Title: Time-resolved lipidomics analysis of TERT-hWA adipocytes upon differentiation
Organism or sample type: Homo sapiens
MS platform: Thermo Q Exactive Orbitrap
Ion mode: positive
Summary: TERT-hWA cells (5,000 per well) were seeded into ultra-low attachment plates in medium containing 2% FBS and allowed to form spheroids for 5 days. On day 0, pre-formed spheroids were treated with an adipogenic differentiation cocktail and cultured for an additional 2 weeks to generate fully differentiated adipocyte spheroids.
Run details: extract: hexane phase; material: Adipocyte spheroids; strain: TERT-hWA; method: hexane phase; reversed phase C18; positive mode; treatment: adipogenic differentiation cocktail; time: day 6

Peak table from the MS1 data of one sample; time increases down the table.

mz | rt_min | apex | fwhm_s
303.290 | 15.53 | 3.8e4 | 67
867.706 | 15.57 | 1.7e5 | 67
696.616 | 15.57 | 7.3e4 | 14
506.422 | 15.57 | 6.1e4 | 13
701.571 | 15.57 | 5.8e4 | 14
332.332 | 15.57 | 4.0e4 | 59
285.131 | 15.57 | 3.9e4 | 134
763.555 | 15.57 | 3.3e4 | 16
489.395 | 15.62 | 1.3e5 | 16
490.402 | 15.62 | 1.1e5 | 13
454.293 | 15.62 | 5.5e4 | 431
422.291 | 15.62 | 3.2e4 | 22
826.657 | 15.66 | 2.1e5 | 13
819.555 | 15.71 | 1.3e5 | 13
781.600 | 15.71 | 7.6e4 | 11
266.197 | 15.71 | 4.4e4 | 85
330.301 | 15.71 | 3.5e4 | 46
481.332 | 15.75 | 1.6e5 | 13
789.581 | 15.75 | 1.4e5 | 13
768.650 | 15.75 | 8.3e4 | 11
852.744 | 15.75 | 6.8e4 | 11
896.742 | 15.75 | 4.7e4 | 35
891.706 | 15.75 | 3.8e4 | 11
328.321 | 15.75 | 3.7e4 | 41
400.234 | 15.80 | 4.3e4 | 110
563.371 | 15.80 | 3.7e4 | 19
327.142 | 15.80 | 3.6e4 | 57
806.610 | 15.84 | 1.2e5 | 13
885.695 | 15.84 | 7.4e4 | 27
252.217 | 15.84 | 4.9e4 | 351
892.795 | 15.84 | 4.2e4 | 21
286.202 | 15.84 | 3.9e4 | 19
286.274 | 15.84 | 3.4e4 | 53
838.752 | 15.89 | 1.7e5 | 13
274.165 | 15.89 | 4.1e4 | 40
862.751 | 15.93 | 1.5e5 | 62
320.316 | 15.93 | 7.5e4 | 509
893.722 | 15.97 | 7.2e4 | 104
470.247 | 15.97 | 4.4e4 | 37
751.565 | 15.97 | 4.2e4 | 37
